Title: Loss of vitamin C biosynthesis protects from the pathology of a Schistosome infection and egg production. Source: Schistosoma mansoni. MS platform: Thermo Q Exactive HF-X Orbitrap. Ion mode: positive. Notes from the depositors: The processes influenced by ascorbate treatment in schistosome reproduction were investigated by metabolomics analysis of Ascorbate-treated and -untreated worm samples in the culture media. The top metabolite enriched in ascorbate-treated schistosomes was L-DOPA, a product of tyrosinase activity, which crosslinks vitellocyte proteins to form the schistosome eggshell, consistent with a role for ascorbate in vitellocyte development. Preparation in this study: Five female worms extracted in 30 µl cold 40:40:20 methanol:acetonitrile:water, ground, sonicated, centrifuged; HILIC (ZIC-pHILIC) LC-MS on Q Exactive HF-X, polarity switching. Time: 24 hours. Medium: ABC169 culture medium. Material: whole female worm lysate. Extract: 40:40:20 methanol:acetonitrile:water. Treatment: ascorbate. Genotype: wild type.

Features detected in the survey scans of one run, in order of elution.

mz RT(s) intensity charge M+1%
116.107 197 4.7e5 - -
768.587 197 2.8e5 - -
794.568 197 2.6e5 - -
147.076 197 2.3e5 - -
76.039 197 2.2e5 - -
130.159 199 1.5e6 - -
120.092 199 5.1e5 - -
119.065 199 2.9e5 - -
421.269 201 2.3e5 - -
284.340 202 2.3e6 - -
104.107 202 1.5e6 - -
602.335 202 7.9e5 - -
226.179 202 3.1e5 - -
354.283 202 2.2e5 - -
263.095 202 2.2e5 - -
573.301 202 2.1e5 - -
247.166 203 1.8e6 - -
623.314 203 1.1e6 1 41
372.346 203 7.4e5 1 27
123.116 203 7.2e5 - -
565.311 203 5.8e5 - -
221.671 203 5.4e5 - -
400.377 203 4.0e5 - -
284.358 203 3.0e5 - -
332.206 203 2.0e5 - -
305.302 204 2.4e6 1 13
302.195 204 1.4e6 - -
118.425 204 6.6e5 - -
587.353 204 6.4e5 - -
117.749 204 5.5e5 - -
555.291 204 4.9e5 - -
313.272 204 4.5e5 - -
441.330 204 4.4e5 - -
640.291 204 2.7e5 - -
262.179 205 7.2e5 - -
830.565 205 2.6e5 - -
123.055 207 5.5e5 - -
559.322 208 4.0e5 - -
303.198 208 3.5e5 - -
298.309 208 2.8e5 - -
546.398 208 2.2e5 - -
212.237 209 1.7e5 - -
526.312 210 3.7e5 - -
415.351 211 3.2e5 - -
401.409 211 2.4e5 - -
419.274 211 1.4e5 - -
784.579 212 4.5e5 - -
361.341 213 1.5e5 - -
318.299 215 1.1e6 - -
313.143 215 1.3e5 - -
860.611 216 1.6e5 - -
698.348 216 1.5e5 - -
77.868 216 1.3e5 - -
187.126 217 2.7e5 - -
329.148 217 2.1e5 - -
280.190 217 1.3e5 - -
119.087 218 4.5e5 - -
128.953 218 2.1e5 - -
204.994 218 1.2e5 - -
225.424 219 3.2e5 - -
202.172 219 3.2e5 - -
319.303 219 2.5e5 - -
344.314 219 1.7e5 - -
227.211 220 2.6e5 - -
401.337 220 2.0e5 - -
102.091 223 2.3e6 - -
202.185 223 8.7e5 - -
195.087 223 1.8e5 - -
111.055 223 1.5e5 - -
419.313 224 1.5e5 - -
158.154 225 1.1e5 - -
319.258 226 1.7e6 - -
246.186 226 1.0e6 - -
144.927 226 2.5e5 - -
203.177 226 2.1e5 - -
84.081 227 5.5e5 - -
202.126 227 4.4e5 - -
119.126 227 3.2e5 - -
245.190 227 2.3e5 - -
354.284 228 1.6e5 - -
101.071 229 2.5e5 - -
463.145 229 2.2e5 - -
313.142 229 2.1e5 - -
97.076 229 1.6e5 - -
447.116 229 1.5e5 - -
112.087 229 1.2e5 - -
117.734 231 1.7e5 - -
263.138 231 1.6e5 - -
144.174 231 1.3e5 - -
638.306 232 1.6e5 - -
235.201 233 1.5e6 - -
228.268 233 9.7e5 - -
165.113 233 2.0e5 - -
186.221 233 1.9e5 - -
762.589 233 1.7e5 - -
687.332 233 1.6e5 - -
181.028 234 3.1e5 - -
239.175 234 2.9e5 - -
119.152 234 1.9e5 - -
177.013 234 1.1e5 - -
229.154 235 5.4e5 - -
203.138 235 4.6e5 - -
446.119 235 1.7e5 - -
651.795 236 3.7e5 - -
194.119 236 3.2e5 - -
186.185 237 6.9e5 - -
112.087 237 2.9e5 - -
177.142 237 2.8e5 - -
172.094 237 2.8e5 - -
223.063 237 2.1e5 - -
117.734 237 1.9e5 - -
125.071 237 1.5e5 - -
200.164 239 1.7e5 - -
137.045 239 1.3e5 - -
158.154 240 1.6e5 - -
77.868 240 1.4e5 - -
77.845 241 1.6e5 - -
225.424 242 4.8e5 - -
269.106 243 9.3e5 - -
269.101 243 1.5e5 - -
117.749 244 1.0e6 - -
118.425 244 9.2e5 - -
323.195 244 6.2e5 - -
377.144 244 5.2e5 - -
95.060 244 5.2e5 - -
118.078 245 1.6e6 - -
138.091 245 9.5e5 - -
233.149 245 5.2e5 - -
120.080 245 4.0e5 - -
355.068 245 2.7e5 - -
122.081 245 2.0e5 - -
77.823 245 1.8e5 - -
502.371 245 1.7e5 - -
118.439 247 2.3e5 - -
140.071 247 2.2e5 - -
187.126 248 1.8e5 - -
638.307 248 1.2e5 - -
251.196 249 1.9e6 1 10
118.094 250 2.0e6 - -
78.956 250 2.2e5 - -
118.080 251 2.2e6 - -
118.083 252 2.1e6 - -
313.142 252 2.0e5 - -
835.601 252 1.6e5 - -
787.602 253 2.1e5 - -
402.178 253 2.0e5 - -
232.154 253 2.0e5 - -
364.244 253 1.8e5 - -
734.369 253 1.5e5 - -
74.097 255 4.3e5 - -
515.167 255 2.5e5 - -
146.980 255 2.1e5 - -
118.440 255 2.0e5 - -
391.283 255 1.5e5 - -
118.071 257 5.7e5 - -
144.927 257 3.4e5 - -
215.138 257 1.6e5 - -
225.421 258 5.2e5 - -
128.953 258 3.2e5 - -
136.021 258 2.3e5 - -
75.100 258 1.5e5 - -
77.880 258 1.3e5 - -
213.159 258 1.2e5 - -
231.144 259 1.3e6 - -
118.097 259 1.2e6 - -
728.407 259 2.9e5 2 86
271.273 259 1.9e5 - -
352.243 259 1.7e5 - -
152.022 259 1.6e5 - -
171.149 260 1.0e6 - -
120.081 260 4.8e5 - -
136.048 260 3.3e5 - -
111.091 260 1.9e5 - -
208.990 260 1.5e5 - -
237.170 260 1.4e5 - -
160.901 261 2.5e5 - -
446.119 261 1.6e5 - -
295.102 261 1.6e5 - -
97.039 261 1.5e5 - -
187.126 263 1.7e5 - -
589.347 263 1.7e5 - -
313.142 263 1.5e5 - -
209.103 264 2.8e5 - -
77.823 264 2.0e5 - -
235.171 264 1.1e5 - -
181.028 265 5.1e5 - -
115.086 265 4.3e5 - -
203.138 265 2.3e5 - -
77.846 265 1.1e5 - -
127.123 266 7.8e5 - -
84.064 266 2.9e5 - -
689.401 266 2.6e5 - -
355.068 266 2.0e5 - -
117.749 267 8.8e5 - -
102.055 268 2.9e5 - -
171.112 270 3.4e5 - -
194.117 270 1.3e5 - -
123.055 272 5.5e5 - -
124.039 272 5.1e5 - -
372.100 272 1.4e5 - -
